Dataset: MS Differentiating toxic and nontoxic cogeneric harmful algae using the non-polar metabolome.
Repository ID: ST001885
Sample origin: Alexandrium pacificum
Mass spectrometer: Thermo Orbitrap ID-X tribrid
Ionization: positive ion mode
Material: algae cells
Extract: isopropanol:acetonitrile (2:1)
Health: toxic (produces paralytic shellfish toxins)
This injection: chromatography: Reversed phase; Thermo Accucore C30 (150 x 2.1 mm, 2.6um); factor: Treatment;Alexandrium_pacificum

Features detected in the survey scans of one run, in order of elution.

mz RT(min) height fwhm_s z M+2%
561.449 2.41 1.6e6 4 - -
605.439 2.41 1.6e6 4 - -
661.502 2.41 1.6e6 6 - -
445.365 2.41 1.5e6 3 - -
728.567 2.41 1.5e6 29 - -
483.404 2.41 1.5e6 24 - -
491.371 2.41 1.5e6 4 - -
591.423 2.41 1.5e6 7 - -
477.392 2.41 1.5e6 4 - -
571.476 2.41 1.4e6 26 - -
659.486 2.41 1.4e6 6 - -
708.542 2.41 1.3e6 14 - -
615.463 2.41 1.3e6 14 - -
691.512 2.41 1.3e6 4 - -
747.539 2.41 1.3e6 8 - -
686.557 2.41 1.3e6 17 - -
818.620 2.41 1.3e6 4 - -
517.423 2.41 1.3e6 3 - -
461.360 2.41 1.2e6 4 - -
657.512 2.41 1.2e6 3 - -
705.491 2.41 1.2e6 10 - -
647.486 2.41 1.2e6 7 - -
761.554 2.41 1.1e6 6 - -
687.481 2.41 1.1e6 4 - -
649.465 2.41 1.1e6 4 - -
703.476 2.41 1.1e6 12 - -
567.462 2.41 1.1e6 11 - -
761.518 2.41 1.1e6 7 - -
477.430 2.41 1.0e6 7 - -
647.449 2.41 1.0e6 24 - -
828.620 2.41 1.0e6 20 - -
810.609 2.41 9.7e5 30 - -
563.429 2.41 9.0e5 3 - -
691.476 2.41 8.8e5 3 - -
501.392 2.41 8.6e5 2 - -
731.507 2.41 8.4e5 4 - -
673.465 2.41 8.4e5 8 - -
619.418 2.41 8.1e5 4 - -
577.483 2.41 7.1e5 13 - -
559.433 2.41 2.4e6 4 - -
533.418 2.41 2.0e6 3 - -
774.594 2.41 2.0e6 3 - -
689.496 2.41 1.9e6 5 - -
633.470 2.41 1.7e6 4 - -
313.274 2.41 1.6e6 4 - -
619.455 2.41 1.6e6 4 - -
742.583 2.41 1.5e6 19 - -
515.407 2.41 1.5e6 3 - -
703.512 2.41 1.5e6 4 - -
533.381 2.41 1.4e6 6 - -
473.360 2.41 1.4e6 3 - -
503.371 2.41 1.4e6 4 - -
517.386 2.41 1.3e6 17 - -
547.397 2.41 1.3e6 7 - -
847.576 2.41 1.2e6 17 - -
661.465 2.41 1.2e6 9 - -
331.284 2.41 1.2e6 3 - -
587.429 2.41 1.2e6 8 - -
535.436 2.41 1.2e6 27 - -
603.423 2.41 1.1e6 3 - -
594.403 2.41 1.1e6 3 - -
367.357 2.41 1.1e6 8 - -
629.478 2.41 1.0e6 8 - -
633.434 2.41 1.0e6 13 - -
731.544 2.41 9.9e5 3 - -
577.408 2.41 9.9e5 4 - -
685.579 2.41 9.8e5 4 - -
631.491 2.41 9.8e5 8 - -
605.476 2.41 9.5e5 6 - -
717.528 2.41 9.5e5 5 - -
601.444 2.41 9.4e5 5 - -
717.491 2.41 9.3e5 5 - -
715.512 2.41 8.7e5 3 - -
645.507 2.41 8.6e5 6 - -
549.451 2.41 8.5e5 13 - -
856.651 2.41 8.2e5 14 - -
571.513 2.41 8.1e5 14 - -
755.586 2.41 7.7e5 14 - -
563.467 2.41 7.1e5 12 - -
800.552 2.42 3.7e6 3 - -
730.568 2.42 2.6e6 3 1 -
846.536 2.42 2.3e6 5 - -
547.433 2.42 2.2e6 4 - -
531.402 2.42 2.1e6 3 - -
645.470 2.42 1.8e6 7 - -
391.342 2.42 1.7e6 3 - -
617.439 2.42 1.6e6 7 - -
675.481 2.42 1.6e6 7 - -
173.449 2.42 1.6e6 10 - -
796.630 2.42 1.3e6 25 - -
902.614 2.42 1.2e6 6 - -
865.587 2.42 1.2e6 9 - -
565.483 2.42 1.1e6 25 - -
719.507 2.42 1.1e6 4 - -
529.423 2.42 1.1e6 2 - -
701.497 2.42 1.0e6 6 - -
812.625 2.42 1.0e6 19 - -
800.625 2.42 9.7e5 25 - -
675.517 2.42 9.5e5 7 - -
587.465 2.42 9.5e5 4 - -
626.484 2.42 9.2e5 3 - -
759.538 2.42 8.1e5 3 - -
870.630 2.42 7.4e5 20 - -
733.523 2.42 7.1e5 8 - -
918.609 2.43 4.3e6 7 1 23
408.368 2.43 3.7e6 4 - -
537.451 2.43 1.8e6 20 - -
654.437 2.43 1.7e6 5 1 -
508.444 2.43 1.2e6 7 - -
377.341 2.43 1.1e6 6 - -
494.429 2.43 8.9e5 11 - -
701.538 2.43 8.4e5 17 - -
417.334 2.43 8.1e5 4 - -
715.554 2.43 7.5e5 7 - -
686.541 2.44 3.9e6 3 - -
503.407 2.44 3.0e6 6 1 -
670.562 2.44 2.3e6 28 1 -
347.316 2.44 1.9e6 4 - -
756.599 2.44 1.4e6 31 - -
760.536 2.44 1.4e6 4 - -
903.617 2.44 1.2e6 9 - -
848.589 2.44 1.1e6 17 - -
740.552 2.44 1.1e6 4 - -
870.667 2.44 9.9e5 6 - -
782.578 2.44 9.3e5 10 - -
745.523 2.44 7.8e5 6 - -
798.646 2.44 7.6e5 2 - -
932.602 2.45 3.2e6 3 1 -
937.557 2.45 2.7e6 3 1 -
412.379 2.45 2.2e6 4 - -
364.342 2.45 2.2e6 3 - -
507.441 2.45 1.9e6 16 - -
900.599 2.45 1.3e6 3 1 -
413.382 2.45 1.3e6 3 - -
600.520 2.45 1.2e6 24 - -
647.471 2.45 1.2e6 3 - -
798.609 2.45 1.2e6 31 - -
525.451 2.45 1.2e6 14 - -
657.512 2.45 8.9e5 18 - -
854.635 2.45 8.5e5 8 - -
778.502 2.45 8.5e5 2 - -
829.543 2.45 8.0e5 3 - -
736.573 2.45 7.3e5 12 - -
512.467 2.46 4.7e6 9 - -
467.409 2.46 3.5e6 12 - -
612.520 2.46 3.1e6 30 - -
482.457 2.46 3.1e6 7 1 -
696.577 2.46 2.6e6 17 - -
527.486 2.46 2.1e6 10 - -
572.489 2.46 2.1e6 6 - -
656.546 2.46 1.7e6 29 1 -
738.588 2.46 1.6e6 24 - -
768.599 2.46 1.5e6 32 - -
608.473 2.46 1.4e6 3 - -
228.196 2.46 1.3e6 4 - -
780.599 2.46 1.3e6 5 - -
672.541 2.46 1.1e6 29 - -
781.639 2.46 8.1e5 3 - -
538.431 2.46 7.8e5 2 - -
595.549 2.46 7.3e5 10 - -
505.425 2.46 7.3e5 4 - -
568.530 2.47 3.3e6 9 1 -
818.578 2.47 2.6e6 6 1 -
752.604 2.47 1.3e6 28 1 -
714.494 2.47 1.3e6 2 - -
708.578 2.47 1.1e6 27 - -
363.253 2.47 9.5e5 5 - -
466.397 2.47 8.2e5 6 - -
667.570 2.47 8.1e5 13 - -
339.326 2.48 2.7e6 4 1 -
676.479 2.48 1.9e6 5 - -
746.521 2.48 1.9e6 3 - -
696.526 2.48 1.6e6 5 1 -
684.577 2.48 1.4e6 19 - -
742.526 2.48 1.3e6 2 - -
866.578 2.48 1.2e6 2 - -
786.609 2.48 8.2e5 18 - -
494.405 2.48 7.2e5 3 - -
664.479 2.49 3.3e6 3 1 -
528.462 2.49 2.5e6 13 1 -
888.599 2.49 2.4e6 6 1 25
511.436 2.49 1.7e6 15 - -
559.418 2.49 1.5e6 2 - -
433.404 2.49 1.3e6 9 - -
468.413 2.49 1.2e6 12 - -
701.482 2.49 1.1e6 3 - -
669.550 2.49 1.0e6 31 - -
409.452 2.49 1.0e6 2 - -
636.426 2.49 8.9e5 4 - -
700.479 2.49 8.8e5 2 - -
338.342 2.49 7.8e5 7 - -
880.688 2.49 7.5e5 10 - -
750.625 2.49 7.4e5 36 - -
804.562 2.50 4.1e6 7 - -
596.525 2.50 4.0e6 19 1 -
552.499 2.50 3.1e6 9 - -
886.583 2.50 2.6e6 4 1 -
656.452 2.50 2.2e6 4 1 -
513.471 2.50 1.7e6 7 - -
594.509 2.50 1.7e6 16 1 -
